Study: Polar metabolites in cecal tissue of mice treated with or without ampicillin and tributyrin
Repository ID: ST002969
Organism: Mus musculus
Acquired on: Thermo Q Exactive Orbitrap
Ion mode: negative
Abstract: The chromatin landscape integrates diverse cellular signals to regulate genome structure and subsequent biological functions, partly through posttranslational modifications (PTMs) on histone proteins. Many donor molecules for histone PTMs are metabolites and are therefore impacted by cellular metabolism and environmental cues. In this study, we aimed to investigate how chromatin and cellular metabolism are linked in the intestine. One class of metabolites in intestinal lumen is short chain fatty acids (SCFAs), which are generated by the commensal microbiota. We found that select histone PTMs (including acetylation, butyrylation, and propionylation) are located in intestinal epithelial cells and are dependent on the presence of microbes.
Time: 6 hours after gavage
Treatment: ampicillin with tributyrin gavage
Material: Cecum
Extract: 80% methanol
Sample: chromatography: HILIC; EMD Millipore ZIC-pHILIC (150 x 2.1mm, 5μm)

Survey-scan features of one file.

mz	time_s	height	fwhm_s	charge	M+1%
74.025	706	1.7e5	17	-	-
226.966	706	1.2e5	19	-	-
127.015	706	1.1e5	81	-	-
338.073	706	1.0e5	13	-	-
189.088	706	6.6e4	17	-	-
226.996	706	6.0e4	21	-	-
89.052	706	5.7e4	33	-	-
116.035	708	4.1e5	21	1	6
273.073	708	3.3e5	141	1	13
206.046	708	3.0e5	19	-	-
144.030	708	2.0e5	12	-	-
98.025	708	1.9e5	85	-	-
254.015	708	1.7e5	21	1	7
126.020	708	1.4e5	12	-	-
114.031	708	1.1e5	19	-	-
186.114	708	1.1e5	126	-	-
114.936	708	1.1e5	29	-	-
188.093	708	1.1e5	23	-	-
182.013	708	8.5e4	12	-	-
104.035	708	8.0e4	19	-	-
146.961	708	7.9e4	27	-	-
236.005	708	6.4e4	27	-	-
249.007	708	6.1e4	15	-	-
265.094	708	5.7e4	15	-	-
227.067	710	4.0e5	145	-	-
130.984	710	1.3e5	25	-	-
97.005	710	1.0e5	21	-	-
135.031	710	8.5e4	15	-	-
225.024	710	6.9e4	17	-	-
195.044	712	1.9e5	13	-	-
595.131	713	2.1e5	31	1	30
317.018	716	9.3e4	13	-	-
369.121	716	7.3e4	40	-	-
176.002	718	8.0e4	15	-	-
79.957	718	7.9e4	15	-	-
94.981	718	6.1e4	15	-	-
549.162	718	1.2e5	13	1	23
59.014	720	2.0e5	10	-	-
102.020	722	2.7e5	35	-	-
307.070	722	7.5e4	12	-	-
161.009	724	2.9e5	15	1	8
171.066	724	1.5e5	17	1	10
72.993	726	2.2e5	21	-	-
122.976	726	2.0e5	52	-	-
203.067	726	1.9e5	17	-	-
221.973	726	1.6e5	21	-	-
265.074	726	7.5e4	19	-	-
189.077	726	7.4e4	19	-	-
381.085	726	6.3e4	29	-	-
546.254	726	1.7e5	13	1	24
362.146	728	3.0e5	12	-	-
59.014	728	2.6e5	23	-	-
340.114	728	1.1e5	27	1	29
217.048	728	1.1e5	25	-	-
207.068	728	7.0e4	27	-	-
563.141	728	5.0e5	17	1	30
106.041	730	4.1e5	13	-	-
190.094	730	3.8e5	15	-	-
256.094	730	2.3e5	13	1	12
111.009	730	2.3e5	15	-	-
248.054	730	1.6e5	21	-	-
403.146	730	1.4e5	13	-	-
244.067	730	1.1e5	27	-	-
264.028	730	8.5e4	21	-	-
185.022	730	7.1e4	17	-	-
363.149	731	6.1e4	12	-	-
295.103	731	6.1e4	15	-	-
565.121	732	3.5e5	23	1	28
170.997	733	1.1e5	17	-	-
171.041	733	7.2e4	23	-	-
228.081	733	6.9e4	27	-	-
129.014	733	6.5e4	19	-	-
587.235	734	1.0e5	15	1	28
443.158	734	8.9e4	15	1	19
102.056	735	7.7e4	31	-	-
135.031	735	6.4e4	15	-	-
299.098	737	1.2e5	19	-	-
93.046	737	7.9e4	17	-	-
253.093	737	7.9e4	17	-	-
137.036	739	4.9e5	17	1	11
338.114	739	2.2e5	27	-	-
114.936	739	1.1e5	31	-	-
215.067	739	1.1e5	15	-	-
305.070	741	4.2e5	19	-	-
158.046	741	4.1e5	16	1	6
331.125	741	1.6e5	27	1	19
131.035	743	1.9e5	67	-	-
341.073	743	1.6e5	17	1	14
307.084	743	6.5e4	12	-	-
233.078	745	1.2e5	14	-	-
171.078	745	6.5e4	100	-	-
306.074	745	6.4e4	19	-	-
454.194	745	6.1e4	25	-	-
111.009	747	2.3e5	8	-	-
226.966	747	8.1e4	33	-	-
193.072	749	5.1e5	17	1	8
106.041	749	5.0e5	12	-	-
182.046	749	2.6e5	17	1	9
83.025	749	2.0e5	60	-	-
107.036	749	1.1e5	12	-	-
241.108	749	8.4e4	14	-	-
173.093	751	3.5e5	17	1	7
173.057	751	3.1e5	14	1	8
122.025	753	1.3e5	87	-	-
89.941	753	6.6e4	98	-	-
243.124	755	7.9e4	14	-	-
103.040	759	2.0e5	263	-	-
249.007	759	1.3e5	18	1	8
254.015	759	1.2e5	33	-	-
81.046	759	1.2e5	14	-	-
115.040	759	9.0e4	10	-	-
595.132	759	6.9e4	18	1	27
217.108	761	2.0e5	14	1	11
197.013	761	1.6e5	18	-	-
168.034	761	1.0e5	16	-	-
220.983	761	6.0e4	16	-	-
111.009	764	2.7e5	10	-	-
189.004	764	6.3e4	72	-	-
163.061	766	2.3e5	15	-	-
206.082	766	1.8e5	14	-	-
638.162	767	1.0e5	14	1	26
59.014	768	2.6e5	36	-	-
187.036	768	1.9e5	15	1	7
447.115	769	1.7e5	14	-	-
68.014	770	6.3e4	8	-	-
66.010	770	6.0e4	6	-	-
514.262	771	7.2e4	11	1	18
442.127	771	7.0e4	11	1	16
132.030	772	2.5e5	15	-	-
113.024	772	1.8e5	8	-	-
110.036	772	7.8e4	8	-	-
247.119	772	7.2e4	15	-	-
92.026	772	6.1e4	13	-	-
563.141	773	1.6e5	21	1	28
466.205	773	8.0e4	11	1	20
420.145	774	3.8e5	26	1	18
219.051	774	2.8e5	15	1	9
143.035	774	1.3e5	19	-	-
274.177	774	1.3e5	17	-	-
145.052	774	1.2e5	9	-	-
222.041	774	1.0e5	15	-	-
565.121	774	1.1e5	17	1	27
677.248	774	7.9e4	15	1	30
448.194	774	5.7e4	13	1	20
205.083	776	9.5e4	15	-	-
535.110	776	2.6e5	21	1	26
472.150	776	1.5e5	19	1	22
191.056	778	2.6e5	15	1	10
84.009	778	1.9e5	159	-	-
816.308	778	2.2e5	13	1	27
832.303	778	6.5e4	13	1	25
177.040	780	4.5e5	20	1	8
239.092	780	1.0e5	17	-	-
172.098	780	1.0e5	49	-	-
155.002	780	9.9e4	13	-	-
328.097	780	5.9e4	18	-	-
171.006	781	4.5e5	17	-	-
226.049	781	1.5e5	18	-	-
115.040	781	1.2e5	77	-	-
175.072	781	1.2e5	11	-	-
318.096	781	1.2e5	17	-	-
256.096	781	1.1e5	11	-	-
197.022	781	8.0e4	17	-	-
78.959	783	1.7e5	13	-	-
145.062	783	1.3e5	18	-	-
230.020	783	1.2e5	15	-	-
644.268	784	5.0e5	13	1	24
690.274	784	6.9e4	15	1	24
88.067	785	1.0e5	9	-	-
245.043	785	9.2e4	13	-	-
155.002	785	7.7e4	7	-	-
129.014	785	6.2e4	7	-	-
227.023	785	5.7e4	32	-	-
775.338	786	2.6e5	13	1	28
59.014	787	2.2e5	7	-	-
244.084	787	5.8e4	17	-	-
310.126	787	5.7e4	20	-	-
784.151	787	5.2e5	15	1	33
485.185	787	6.0e4	15	-	-
88.014	789	1.3e5	19	-	-
98.007	789	1.1e5	21	-	-
212.023	789	8.7e4	13	-	-
189.040	789	7.8e4	15	-	-
130.014	789	7.6e4	11	-	-
211.083	789	5.9e4	32	-	-
649.305	789	2.1e5	13	1	26
518.235	789	1.0e5	15	1	18
780.375	789	7.3e4	15	1	29
89.038	791	2.6e5	17	-	-
228.081	791	2.3e5	17	-	-
125.018	793	5.4e5	17	1	8
131.059	793	2.7e5	17	-	-
88.067	793	1.4e5	11	-	-
88.013	793	9.1e4	19	-	-
304.079	793	5.8e4	19	-	-
111.009	794	2.9e5	20	-	-
261.132	794	2.4e5	15	-	-
198.050	794	1.3e5	26	-	-
97.028	794	8.1e4	17	-	-
367.105	794	7.4e4	32	-	-
169.008	794	7.3e4	19	-	-
440.178	795	7.5e4	17	1	21
348.087	796	4.2e5	11	1	18
283.114	796	1.7e5	15	-	-
139.985	796	1.4e5	13	-	-
323.079	796	1.1e5	13	-	-
87.045	796	1.1e5	28	-	-
311.098	796	7.9e4	15	-	-
326.091	796	7.9e4	17	-	-
300.039	796	6.3e4	34	-	-
154.087	796	6.2e4	206	-	-
299.088	796	6.1e4	13	-	-
319.060	796	6.0e4	32	-	-
654.341	797	1.3e5	13	1	24
785.411	797	8.7e4	13	1	33
523.271	797	6.8e4	13	1	19
445.078	797	6.4e4	26	1	22
236.078	798	5.4e5	15	1	9
170.997	798	3.0e5	21	-	-
239.140	798	8.7e4	202	-	-
60.009	798	8.3e4	47	-	-
252.066	798	7.3e4	17	-	-
106.041	800	5.4e5	11	-	-
117.019	800	3.8e5	15	-	-
200.056	800	3.0e5	17	-	-
107.036	800	1.7e5	6	-	-
167.013	800	1.5e5	15	-	-
160.062	800	9.0e4	23	-	-
205.072	800	7.1e4	15	-	-
68.014	800	6.3e4	8	-	-
569.116	801	1.1e5	17	1	26
205.035	802	2.1e5	15	-	-
313.057	802	1.2e5	19	-	-
189.088	802	1.1e5	13	-	-
294.993	802	1.0e5	23	-	-
137.987	802	8.7e4	17	-	-
243.062	802	6.8e4	17	-	-
175.025	802	6.5e4	25	-	-
159.041	802	6.2e4	11	-	-
472.179	802	5.9e4	17	1	19
111.009	804	5.4e5	9	-	-
88.004	804	2.5e5	28	-	-
298.114	804	1.4e5	13	-	-
283.068	804	9.2e4	13	-	-
175.072	804	8.3e4	15	-	-
211.039	804	8.2e4	15	-	-
130.015	804	7.9e4	19	-	-
144.030	804	7.8e4	15	-	-
184.062	804	7.5e4	17	-	-
162.041	804	6.9e4	43	-	-
188.093	804	6.1e4	37	-	-
118.092	804	5.6e4	15	-	-
471.117	804	6.1e4	19	1	18
213.976	806	5.3e5	11	2	18
310.078	806	5.0e5	13	1	9
292.067	806	4.5e5	13	-	-
206.031	806	3.8e5	25	-	-
245.114	806	2.8e5	11	-	-
113.024	806	2.1e5	43	-	-
143.035	806	2.1e5	15	-	-
94.030	806	1.8e5	17	-	-
121.030	806	1.7e5	53	-	-
254.015	806	1.5e5	15	-	-
196.000	806	1.3e5	27	-	-
140.072	806	1.2e5	17	-	-
86.025	806	1.0e5	36	-	-
119.048	806	9.3e4	17	-	-
200.068	806	8.8e4	13	-	-
271.102	806	8.3e4	9	-	-
190.072	806	8.1e4	26	-	-
309.094	806	7.4e4	13	-	-
92.048	806	7.4e4	15	-	-
163.061	806	6.8e4	8	-	-
195.051	806	6.3e4	45	-	-
236.005	806	6.0e4	13	-	-
55.019	806	5.9e4	15	-	-
193.024	806	5.7e4	28	-	-
486.195	806	2.0e5	11	1	20
665.173	806	1.8e5	38	1	25
460.168	806	8.9e4	11	1	17
59.014	808	5.6e5	13	-	-
123.902	808	1.4e5	17	-	-
133.014	808	1.3e5	17	-	-
186.038	808	1.0e5	11	-	-
152.996	808	8.5e4	13	-	-
129.056	808	8.3e4	217	-	-
127.999	808	6.8e4	28	-	-
307.086	808	6.5e4	19	-	-
94.981	808	6.5e4	27	-	-
77.029	808	6.4e4	13	-	-
118.009	808	6.1e4	13	-	-
281.088	808	5.9e4	13	-	-
535.110	808	2.3e5	13	1	26
591.253	808	1.6e5	15	1	30
221.067	810	2.5e5	29	1	13
259.091	810	6.7e4	10	-	-
122.072	810	6.1e4	13	-	-
166.062	810	6.1e4	13	-	-
355.052	810	5.8e4	13	-	-
318.100	810	5.7e4	10	-	-
563.141	810	1.9e5	19	1	30
519.157	810	1.7e5	11	1	19
533.173	810	1.5e5	11	1	20
469.101	810	5.8e4	42	1	16
383.083	812	4.8e5	13	1	13
181.029	812	2.8e5	19	-	-
270.946	812	2.6e5	21	-	-
272.944	812	2.5e5	19	-	-
327.057	812	1.1e5	30	-	-
365.073	812	7.9e4	8	-	-
306.100	812	6.4e4	21	-	-
510.195	812	5.6e5	11	1	21
547.155	812	1.4e5	15	1	22
613.176	812	6.1e4	11	1	26
519.206	812	5.6e4	11	1	13
262.074	813	1.7e5	17	1	14
203.093	813	9.8e4	17	-	-
491.163	814	2.4e5	15	1	21
136.033	815	5.0e5	21	-	-
163.073	815	4.8e5	27	-	-
383.119	815	2.0e5	13	1	17
355.125	815	1.8e5	15	1	16
140.919	815	1.6e5	15	-	-
142.917	815	1.3e5	17	-	-
137.034	815	1.1e5	21	-	-
272.980	815	9.1e4	11	-	-
187.109	815	7.4e4	17	-	-
365.090	815	6.9e4	15	-	-
144.078	815	6.8e4	11	-	-
601.176	816	3.6e5	13	1	23
555.174	816	2.8e5	13	1	22
535.189	816	2.1e5	17	1	22
567.134	816	7.8e4	13	1	20
335.079	817	3.3e5	11	1	14
309.063	817	2.1e5	15	-	-
371.119	817	1.4e5	15	-	-
327.094	817	9.4e4	13	-	-
334.083	817	7.7e4	11	-	-
307.048	817	6.5e4	17	-	-
155.059	817	6.1e4	27	-	-
499.148	818	3.4e5	17	1	19
491.094	818	8.8e4	10	1	12
498.152	818	5.7e4	15	-	-
106.041	819	5.0e5	10	-	-
211.001	819	2.9e5	17	-	-
107.036	819	1.6e5	8	-	-
379.105	819	1.6e5	15	-	-
278.056	819	1.2e5	11	-	-
335.042	819	9.3e4	10	-	-
270.982	819	8.2e4	13	-	-
403.556	819	7.7e4	10	2	42
293.069	819	6.7e4	13	-	-
212.021	819	5.8e4	13	-	-
201.802	821	3.3e5	8	-	-
322.083	821	1.4e5	15	-	-
808.120	821	3.4e5	15	1	29
173.082	823	1.8e5	15	-	-
78.959	823	1.4e5	11	-	-
413.071	823	1.3e5	11	-	-
364.049	823	1.2e5	15	1	36
359.085	823	1.1e5	11	1	31
258.982	823	1.1e5	15	-	-
136.892	823	1.1e5	28	-	-
102.957	823	8.7e4	21	-	-
62.997	823	8.5e4	70	-	-
371.083	823	7.6e4	23	-	-
587.161	823	1.9e5	13	1	22
172.062	825	3.8e5	17	-	-
214.783	825	2.2e5	11	-	-
216.781	825	1.9e5	11	-	-
260.980	825	1.4e5	11	-	-
212.786	825	1.3e5	11	-	-
218.778	825	1.0e5	10	-	-
344.147	825	7.5e4	11	-	-
80.965	825	7.4e4	15	-	-
359.120	825	6.5e4	19	-	-
230.067	825	5.8e4	13	-	-
162.049	825	5.7e4	17	-	-
485.132	825	5.7e4	15	1	21
176.826	827	5.5e5	11	-	-
347.103	827	4.1e5	17	1	13
108.013	827	3.5e5	19	-	-
367.105	827	3.3e5	17	-	-
347.085	827	3.1e5	11	-	-
359.048	827	2.6e5	13	-	-
175.828	827	1.5e5	11	-	-
353.090	827	1.4e5	21	-	-
108.902	827	1.1e5	13	-	-
333.069	827	1.1e5	11	-	-
387.114	827	9.4e4	21	-	-
178.823	827	8.0e4	11	-	-
302.136	827	8.0e4	11	-	-
366.109	827	7.3e4	19	-	-
110.976	827	6.7e4	11	-	-
55.019	827	6.3e4	10	-	-
521.173	827	1.8e5	13	1	22
209.030	829	4.9e5	19	-	-
92.928	829	3.1e5	13	-	-
174.041	829	2.8e5	17	-	-
379.069	829	1.7e5	15	-	-
